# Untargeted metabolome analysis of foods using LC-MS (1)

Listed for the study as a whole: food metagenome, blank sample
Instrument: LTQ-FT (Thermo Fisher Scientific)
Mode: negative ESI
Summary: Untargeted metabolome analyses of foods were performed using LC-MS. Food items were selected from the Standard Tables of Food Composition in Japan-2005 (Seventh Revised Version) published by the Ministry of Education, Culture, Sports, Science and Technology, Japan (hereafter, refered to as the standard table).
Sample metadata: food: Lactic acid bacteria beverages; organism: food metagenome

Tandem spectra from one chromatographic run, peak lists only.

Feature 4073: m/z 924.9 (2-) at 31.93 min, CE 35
质荷比,相对强度
1560.6,4
1559.6,32
903.0,7
780.0,5
779.4,100
757.5,29
735.5,4

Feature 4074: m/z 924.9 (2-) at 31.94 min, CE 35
质荷比,相对强度
1560.6,9
1559.6,18
1268.5,4
903.2,5
894.2,5
779.6,100
757.6,29

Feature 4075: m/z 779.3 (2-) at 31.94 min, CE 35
质荷比,相对强度
885.5,7
764.6,12
758.6,20
757.6,100
748.7,12
743.5,4
742.7,16
673.3,6

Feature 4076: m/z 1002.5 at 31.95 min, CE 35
质荷比,相对强度
985.5,100
984.3,12
823.4,18
805.5,34
804.4,4
721.4,5
703.4,7
679.4,24
678.3,10
661.3,7
535.2,6

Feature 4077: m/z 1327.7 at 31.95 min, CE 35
质荷比,相对强度
1311.6,50
1310.6,78
1309.6,32
1298.7,100
1297.6,91
1286.7,32
1285.6,33
1280.5,8
964.6,11
963.4,17
962.5,16
961.6,14
945.6,6
730.5,7
729.4,18
711.4,7
699.4,9
597.5,10

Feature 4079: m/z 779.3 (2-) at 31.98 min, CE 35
质荷比,相对强度
885.5,6
764.5,11
757.6,100
748.7,13
742.6,21
673.3,5

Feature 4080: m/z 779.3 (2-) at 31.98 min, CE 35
质荷比,相对强度
885.5,6
764.7,13
758.5,8
757.7,100
748.7,13
742.7,18
673.3,5

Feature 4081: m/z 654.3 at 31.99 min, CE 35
质荷比,相对强度
645.1,5
637.3,23
636.4,100
618.3,5
539.4,33
522.5,6
521.3,4
503.5,7
470.3,51
452.3,8
355.3,9
337.3,6
240.3,10
222.1,5

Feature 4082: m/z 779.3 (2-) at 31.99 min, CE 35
质荷比,相对强度
885.5,6
770.6,4
764.7,13
758.6,18
757.7,100
748.7,11
742.7,19
673.3,4

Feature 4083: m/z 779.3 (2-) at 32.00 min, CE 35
质荷比,相对强度
886.6,4
765.1,15
759.1,8
758.1,100
749.2,11
743.1,15

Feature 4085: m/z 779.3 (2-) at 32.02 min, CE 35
质荷比,相对强度
885.5,6
765.0,6
764.4,9
757.6,100
749.1,4
748.4,8
742.6,20
673.3,5

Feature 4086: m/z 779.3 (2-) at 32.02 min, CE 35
质荷比,相对强度
885.4,5
764.7,16
758.5,7
757.7,100
748.6,11
742.6,16
673.3,5

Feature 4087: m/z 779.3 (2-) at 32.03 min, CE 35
质荷比,相对强度
885.5,6
764.7,14
758.6,23
757.6,100
749.1,8
748.4,5
742.7,18
673.3,5

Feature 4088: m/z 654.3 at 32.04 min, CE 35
质荷比,相对强度
645.0,8
644.3,8
637.3,17
636.4,100
618.3,7
539.4,26
470.3,54
452.3,12
355.3,9
337.3,7
240.2,7

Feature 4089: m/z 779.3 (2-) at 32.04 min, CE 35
质荷比,相对强度
886.5,8
885.5,5
771.0,5
765.6,13
764.9,18
758.6,52
757.9,100
749.1,14
743.7,8
743.0,18
673.3,6

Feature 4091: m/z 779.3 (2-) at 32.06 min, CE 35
质荷比,相对强度
1268.6,5
885.5,11
764.7,17
757.6,100
748.6,12
743.0,5
742.4,11
673.3,5

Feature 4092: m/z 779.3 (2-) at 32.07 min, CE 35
质荷比,相对强度
1268.6,8
885.5,9
764.7,17
758.5,10
757.6,100
748.6,10
742.6,20
673.3,7

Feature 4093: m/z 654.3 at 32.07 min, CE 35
质荷比,相对强度
644.7,12
637.4,18
636.3,100
624.2,4
539.4,17
470.3,37
452.3,11
355.3,10
337.1,5
240.2,7

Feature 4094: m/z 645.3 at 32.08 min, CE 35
质荷比,相对强度
601.3,100

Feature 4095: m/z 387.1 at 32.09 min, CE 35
质荷比,相对强度
341.2,100

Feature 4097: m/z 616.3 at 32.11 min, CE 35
质荷比,相对强度
598.5,4
572.4,100
555.4,5
542.5,5

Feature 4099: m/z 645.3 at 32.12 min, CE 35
质荷比,相对强度
601.3,100

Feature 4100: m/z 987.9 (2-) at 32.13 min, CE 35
质荷比,相对强度
1685.7,4
1394.6,16
956.9,8
894.9,4
855.4,5
842.5,100
833.5,9
820.4,42
798.4,4
749.4,6
697.0,16
674.9,13

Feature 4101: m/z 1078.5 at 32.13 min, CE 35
质荷比,相对强度
1060.5,100
1043.4,30
963.6,4
924.2,6
898.4,25
880.5,60
863.5,22
862.6,11
845.4,27
838.8,6
796.7,11
754.5,30
736.5,9
719.5,26

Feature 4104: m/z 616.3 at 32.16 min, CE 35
质荷比,相对强度
599.5,5
572.4,100
555.4,4
542.4,5

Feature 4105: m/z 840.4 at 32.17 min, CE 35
质荷比,相对强度
822.5,100
804.4,9
750.4,20
732.4,13
720.4,16
702.4,6
678.4,59
660.3,19

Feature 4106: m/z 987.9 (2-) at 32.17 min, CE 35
质荷比,相对强度
1685.6,4
1394.6,13
965.9,5
957.0,10
895.1,6
855.5,6
842.4,100
833.4,5
820.4,41
749.5,9
697.0,22
674.9,8

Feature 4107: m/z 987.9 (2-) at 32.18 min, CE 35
质荷比,相对强度
1394.6,8
895.0,5
842.6,100
833.6,6
820.6,31
749.7,7
697.1,20
675.1,7

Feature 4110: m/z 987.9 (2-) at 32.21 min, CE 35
质荷比,相对强度
1394.5,7
895.5,4
842.6,100
820.6,32
749.6,7
697.1,19

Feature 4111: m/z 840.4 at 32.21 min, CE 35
质荷比,相对强度
822.4,100
804.3,8
750.4,18
732.5,10
720.4,12
702.5,6
678.5,68
660.4,30

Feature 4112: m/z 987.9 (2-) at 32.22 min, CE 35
质荷比,相对强度
1685.7,7
1394.6,12
965.9,7
956.9,6
842.4,100
833.5,4
820.4,37
749.4,7
696.9,24
674.8,7

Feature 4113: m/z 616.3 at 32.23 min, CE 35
质荷比,相对强度
572.4,100
555.3,4

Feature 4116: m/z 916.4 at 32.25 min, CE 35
质荷比,相对强度
898.5,100
881.5,19
880.4,10
826.5,18
808.4,18
796.4,24
791.5,8
778.4,10
754.4,92
736.4,65
719.5,37
639.5,8

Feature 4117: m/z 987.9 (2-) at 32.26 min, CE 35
质荷比,相对强度
1395.6,5
1394.5,6
966.2,9
895.1,7
842.6,100
833.6,6
820.6,30
749.6,8
697.5,6
696.9,13
675.0,7

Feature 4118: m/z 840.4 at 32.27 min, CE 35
质荷比,相对强度
822.4,100
804.6,6
750.4,17
732.4,7
720.5,14
678.5,60
660.4,26

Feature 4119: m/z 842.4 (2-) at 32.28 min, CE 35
质荷比,相对强度
1394.6,20
1350.6,10
824.5,6
823.4,35
821.1,12
820.4,100
811.4,8
798.4,12
751.6,6
749.5,11
733.5,7
727.5,12
709.9,8
696.9,58
679.4,17
678.5,5
675.0,38
661.4,5

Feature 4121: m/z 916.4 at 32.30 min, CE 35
质荷比,相对强度
899.3,5
898.4,100
894.4,7
881.4,17
880.4,10
826.4,13
808.5,16
796.4,25
791.4,6
778.6,9
754.5,91
736.4,63
719.5,34
639.4,5

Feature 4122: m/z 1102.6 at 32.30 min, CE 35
质荷比,相对强度
922.5,100
904.7,50
886.6,6
862.7,22
820.6,15
778.6,64

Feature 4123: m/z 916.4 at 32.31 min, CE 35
质荷比,相对强度
899.5,100
898.5,43
882.5,21
881.5,21
880.4,7
827.4,12
826.5,7
809.5,15
797.4,27
796.4,17
779.4,8
778.4,8
755.5,74
754.5,47
737.5,56
736.5,35
720.4,32
719.4,19

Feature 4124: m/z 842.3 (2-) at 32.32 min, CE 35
质荷比,相对强度
1394.5,22
1350.5,17
824.5,12
823.4,22
821.1,29
820.4,100
811.6,16
798.3,15
756.2,8
751.3,8
749.3,20
727.4,18
697.5,11
696.9,92
679.4,23
678.6,8
675.6,19
674.9,47

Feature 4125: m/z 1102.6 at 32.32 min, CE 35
质荷比,相对强度
923.6,92
922.6,100
905.6,46
904.6,62
863.6,17
862.6,23
844.7,5
821.6,12
820.6,15
779.7,45
778.6,76

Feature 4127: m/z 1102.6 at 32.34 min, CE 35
质荷比,相对强度
922.5,100
904.6,43
886.6,4
862.6,18
844.6,6
820.7,14
778.6,68

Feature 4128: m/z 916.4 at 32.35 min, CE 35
质荷比,相对强度
898.4,100
895.0,4
894.2,19
881.5,15
880.4,13
879.0,4
826.5,14
808.5,13
801.4,4
796.5,29
791.4,7
778.5,6
754.4,90
736.4,63
719.5,34

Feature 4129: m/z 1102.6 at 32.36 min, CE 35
质荷比,相对强度
923.6,47
922.6,100
905.6,28
904.5,46
886.5,5
863.5,9
862.6,20
821.7,9
820.5,18
779.5,30
778.6,70

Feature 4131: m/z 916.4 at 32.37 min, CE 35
质荷比,相对强度
899.5,100
898.4,41
895.0,16
882.5,19
881.5,13
880.6,8
827.5,18
826.5,10
809.5,9
808.8,8
797.4,34
796.4,15
755.5,60
754.6,52
737.5,57
736.4,26
720.5,36
719.4,18

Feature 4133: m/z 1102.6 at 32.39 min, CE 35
质荷比,相对强度
922.6,100
904.6,52
862.6,21
820.6,16
778.6,63

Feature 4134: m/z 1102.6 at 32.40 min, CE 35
质荷比,相对强度
923.6,46
922.6,100
905.7,26
904.6,49
863.6,8
862.7,16
821.6,7
820.6,16
779.6,32
778.6,66

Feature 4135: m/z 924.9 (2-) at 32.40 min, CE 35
质荷比,相对强度
1559.6,31
1268.6,6
903.0,5
893.9,6
779.4,100
757.5,31
735.4,6

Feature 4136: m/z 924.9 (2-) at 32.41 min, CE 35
质荷比,相对强度
1560.6,8
1559.7,18
1268.6,4
893.9,4
779.6,100
757.6,27

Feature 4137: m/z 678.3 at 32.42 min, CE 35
质荷比,相对强度
660.4,100
409.4,11

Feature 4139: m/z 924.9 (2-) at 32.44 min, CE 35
质荷比,相对强度
1559.6,29
1268.6,7
903.0,9
894.0,11
779.4,100
757.6,37
735.4,5

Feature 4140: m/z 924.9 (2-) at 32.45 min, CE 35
质荷比,相对强度
1560.6,10
1559.6,16
1268.5,5
903.1,5
894.2,5
779.6,100
757.6,30
735.5,5

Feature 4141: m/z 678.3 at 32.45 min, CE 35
质荷比,相对强度
660.4,100
409.3,11

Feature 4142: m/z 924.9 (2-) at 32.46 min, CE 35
质荷比,相对强度
1560.6,10
1559.7,14
916.1,4
903.2,7
894.2,6
780.5,7
779.6,100
758.6,5
757.6,31
735.6,4

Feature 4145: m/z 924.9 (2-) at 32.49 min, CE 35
质荷比,相对强度
1559.6,25
1268.5,5
903.0,7
893.9,9
779.5,100
757.4,28
735.5,4

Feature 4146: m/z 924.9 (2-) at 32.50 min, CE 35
质荷比,相对强度
1560.6,9
1559.6,18
903.2,7
894.2,5
779.6,100
757.7,32

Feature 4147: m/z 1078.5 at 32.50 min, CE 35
质荷比,相对强度
1060.5,100
1043.5,23
1042.9,4
963.4,8
898.6,37
880.5,56
863.4,20
862.5,14
845.5,25
803.5,6
796.5,24
778.5,9
761.5,8
754.5,33
736.5,16
719.5,17

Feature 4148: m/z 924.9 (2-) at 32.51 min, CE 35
质荷比,相对强度
1561.7,7
1560.6,16
1559.6,11
916.3,5
903.4,6
895.1,4
780.6,20
779.8,100
757.8,25
735.7,6

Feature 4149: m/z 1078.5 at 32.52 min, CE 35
质荷比,相对强度
1061.5,100
1060.5,85
1044.4,27
1043.4,21
899.5,33
898.5,34
881.5,45
880.5,51
864.4,18
863.5,32
846.5,18
845.6,20
796.4,26
755.6,27
754.4,44
736.4,18
720.4,17
719.4,18

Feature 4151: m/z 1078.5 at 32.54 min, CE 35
质荷比,相对强度
1061.5,5
1060.4,100
1043.4,31
963.5,6
898.5,37
880.5,54
863.4,19
862.4,11
845.5,24
803.5,5
796.5,26
778.5,10
761.4,9
754.5,35
736.4,19
719.5,22

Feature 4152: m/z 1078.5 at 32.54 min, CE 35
质荷比,相对强度
1061.5,56
1060.5,100
1044.5,11
1043.4,32
899.5,16
898.5,52
881.5,23
880.4,62
863.5,22
862.7,12
845.4,21
796.5,30
778.4,10
761.5,9
755.6,12
754.5,49
736.5,25
719.4,22

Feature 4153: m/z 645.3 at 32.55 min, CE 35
质荷比,相对强度
601.3,100

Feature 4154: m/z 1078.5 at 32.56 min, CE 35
质荷比,相对强度
1062.5,48
1061.5,100
1045.5,12
1044.4,24
900.5,15
899.5,35
882.5,17
881.5,46
880.7,13
864.4,18
863.5,16
847.4,13
846.5,14
797.5,21
755.5,26
754.7,14
737.5,12
720.5,13

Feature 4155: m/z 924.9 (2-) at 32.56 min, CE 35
质荷比,相对强度
1561.6,11
1560.7,17
1559.7,9
904.0,6
894.6,6
780.5,19
779.8,100
758.2,26
757.5,7
735.6,7

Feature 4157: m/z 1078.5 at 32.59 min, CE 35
质荷比,相对强度
1061.5,31
1060.5,100
1044.5,7
1043.5,23
963.5,6
899.5,9
898.5,39
881.5,13
880.5,48
863.5,17
862.7,14
845.5,19
796.5,24
778.5,8
761.5,7
754.5,39
736.4,18
719.5,17

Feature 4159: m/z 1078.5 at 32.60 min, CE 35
质荷比,相对强度
1062.5,100
1061.4,81
1045.5,23
1044.5,28
900.6,24
899.5,40
882.5,49
881.5,57
865.4,17
864.5,29
863.6,19
846.4,22
798.5,18
797.5,26
756.6,18
755.5,44
737.4,21
720.5,16

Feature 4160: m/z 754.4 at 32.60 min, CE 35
质荷比,相对强度
737.4,7
736.4,82
719.5,100
639.6,8

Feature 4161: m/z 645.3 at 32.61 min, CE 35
质荷比,相对强度
602.4,100
601.4,71
558.5,4

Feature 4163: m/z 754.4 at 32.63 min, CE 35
质荷比,相对强度
737.5,4
736.4,80
719.5,100
639.5,10

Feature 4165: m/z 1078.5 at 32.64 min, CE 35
质荷比,相对强度
1062.5,100
1061.5,62
1045.5,30
900.6,27
899.5,31
882.5,51
881.5,50
864.5,21
863.3,13
847.5,20
846.7,14
797.4,20
756.5,28
755.5,32
754.5,13
737.4,18
721.5,15
720.4,15

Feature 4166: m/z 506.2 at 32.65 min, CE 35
质荷比,相对强度
488.3,23
476.3,100
458.3,5
446.4,12
419.2,28
414.3,4
389.3,9
338.2,12
320.2,4
216.1,7

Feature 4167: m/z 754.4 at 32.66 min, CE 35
质荷比,相对强度
738.5,6
737.4,68
736.4,95
720.5,90
719.5,100
640.6,6
639.6,9

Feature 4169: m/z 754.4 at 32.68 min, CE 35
质荷比,相对强度
736.4,73
719.4,100
639.5,8

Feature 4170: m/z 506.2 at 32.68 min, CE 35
质荷比,相对强度
488.3,24
476.3,100
458.3,5
446.3,13
419.3,26
414.4,5
389.3,8
338.2,12
320.3,4
216.1,5
